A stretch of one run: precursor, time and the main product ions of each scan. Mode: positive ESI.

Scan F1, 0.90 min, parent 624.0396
large (above 40% of base peak):
622.030
medium (10-40%):
540.006
small (below 10%):
287.947, 393.968, 413.973, 415.975, 455.982, 475.997, 477.987, 541.012, 558.017

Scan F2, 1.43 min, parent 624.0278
large (above 40% of base peak):
622.028
medium (10-40%):
540.007
small (below 10%):
125.989, 287.943, 291.932, 329.962, 331.954, 373.963, 393.967, 413.978, 415.970, 455.987, 457.988, 475.990, 477.985, 558.011, 624.035

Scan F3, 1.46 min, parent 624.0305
large (above 40% of base peak):
622.031
medium (10-40%):
540.008
small (below 10%):
204.971, 289.946, 331.948, 349.966, 351.951, 352.950, 370.959, 372.952, 393.974, 413.980, 415.973, 455.987, 457.971, 475.994, 477.987, 541.011, 558.015, 559.015, 622.146, 624.029

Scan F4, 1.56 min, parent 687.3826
large (above 40% of base peak):
129.102, 173.128, 245.128
medium (10-40%):
104.054, 120.080, 128.106, 129.069, 174.134, 195.114, 199.107, 202.125, 214.116, 217.135, 219.152, 227.102, 228.166, 228.176, 246.132, 254.115, 258.144, 287.164, 324.159, 326.166, 335.686, 379.726, 392.202, 445.247, 473.260, 473.292, 530.296, 552.283, 589.284, 606.370, 628.392, 629.397, 653.974

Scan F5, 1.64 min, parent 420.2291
large (above 40% of base peak):
295.144
medium (10-40%):
296.148, 297.149
small (below 10%):
76.107, 94.032, 123.052, 136.076, 138.978, 149.023, 150.025, 177.104, 179.056, 210.953, 229.079, 235.125, 236.130, 245.102, 246.085, 251.086, 258.063, 263.046, 268.867, 280.127, 280.889, 284.123, 294.128, 295.199, 296.056, 299.149, 313.201, 319.163, 331.241, 353.196, 364.784, 365.168, 384.064

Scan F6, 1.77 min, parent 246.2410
large (above 40% of base peak):
246.243
medium (10-40%):
97.997, 106.086, 107.085, 124.088, 137.073, 138.971, 150.027, 160.070, 160.991, 166.070, 172.082, 180.966, 187.105, 201.018, 202.226, 204.991, 207.964, 212.260, 221.916, 226.048, 228.232, 229.236, 233.122
small (below 10%):
102.091, 109.040, 129.023, 133.065, 137.958, 148.934, 151.977, 193.953, 197.055, 200.193, 204.042, 204.172

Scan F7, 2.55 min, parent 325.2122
large (above 40% of base peak):
325.212
medium (10-40%):
98.958
small (below 10%):
93.065, 103.071, 105.067, 107.079, 111.134, 135.965, 137.005, 149.129, 151.115, 158.998, 169.021, 170.103, 174.865, 181.019, 181.876, 209.886, 214.094, 223.877, 233.898, 235.245, 235.797, 244.098, 245.018, 245.182, 251.915, 253.874, 261.895, 263.055, 269.184, 270.202, 286.877, 297.214, 310.154, 323.196

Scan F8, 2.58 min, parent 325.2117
large (above 40% of base peak):
325.211
medium (10-40%):
129.037, 131.082, 135.118, 199.016, 282.263
small (below 10%):
98.978, 105.075, 116.967, 121.067, 137.951, 142.051, 149.023, 153.017, 155.109, 164.081, 167.994, 179.021, 180.997, 182.963, 189.010, 191.142, 198.083, 214.004, 217.141, 222.971, 245.217, 245.890, 247.126, 249.830, 253.051, 255.146, 255.168, 263.884, 287.274, 323.185

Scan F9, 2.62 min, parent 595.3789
large (above 40% of base peak):
595.380
medium (10-40%):
127.036, 301.138, 319.216, 327.230
small (below 10%):
144.066, 149.023, 185.095, 199.100, 213.161, 227.055, 229.063, 242.210, 243.116, 251.120, 270.110, 287.220, 295.231, 299.190, 303.143, 313.217, 314.224, 316.204, 317.210, 317.247, 318.208, 320.236, 321.244, 323.198, 341.221, 345.223, 345.252, 427.196, 474.259, 559.282, 568.206

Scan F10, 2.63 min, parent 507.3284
large (above 40% of base peak):
507.327
small (below 10%):
98.873, 127.040, 129.091, 133.083, 142.056, 142.938, 144.093, 145.101, 156.068, 164.070, 164.096, 171.056, 180.102, 196.179, 209.192, 209.958, 211.088, 219.064, 229.112, 243.114, 284.069, 327.130, 336.180, 339.153, 339.263, 341.218, 356.291, 383.012, 421.221, 424.071, 460.017, 461.173, 478.176, 488.586, 505.263

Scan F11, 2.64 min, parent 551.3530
large (above 40% of base peak):
551.358
medium (10-40%):
313.207, 323.258, 327.240, 345.235, 528.312
small (below 10%):
109.100, 111.035, 115.040, 126.089, 129.964, 131.984, 147.112, 149.154, 163.137, 170.999, 207.125, 215.084, 245.124, 266.246, 269.193, 282.259, 322.234, 335.168, 337.154, 345.287, 355.152, 378.115, 426.170, 443.177, 455.361, 468.171, 471.790, 520.202, 535.521, 549.533

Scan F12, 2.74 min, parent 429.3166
large (above 40% of base peak):
429.318
small (below 10%):
116.947, 124.089, 131.011, 145.958, 156.019, 164.065, 165.052, 175.046, 187.032, 204.007, 207.071, 214.097, 215.090, 223.104, 226.960, 233.043, 280.905, 283.206, 284.813, 285.189, 311.286, 311.310, 319.219, 324.317, 329.205, 343.241, 349.250, 355.182, 367.195, 370.332, 371.259, 388.161, 413.283, 414.199, 427.279

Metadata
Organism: Homo sapiens
Mass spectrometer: maXis
Study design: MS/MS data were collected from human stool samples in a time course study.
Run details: method: maXis instrument, MS/MS; material: stool
Dataset: Human Stool Study from Human Stool
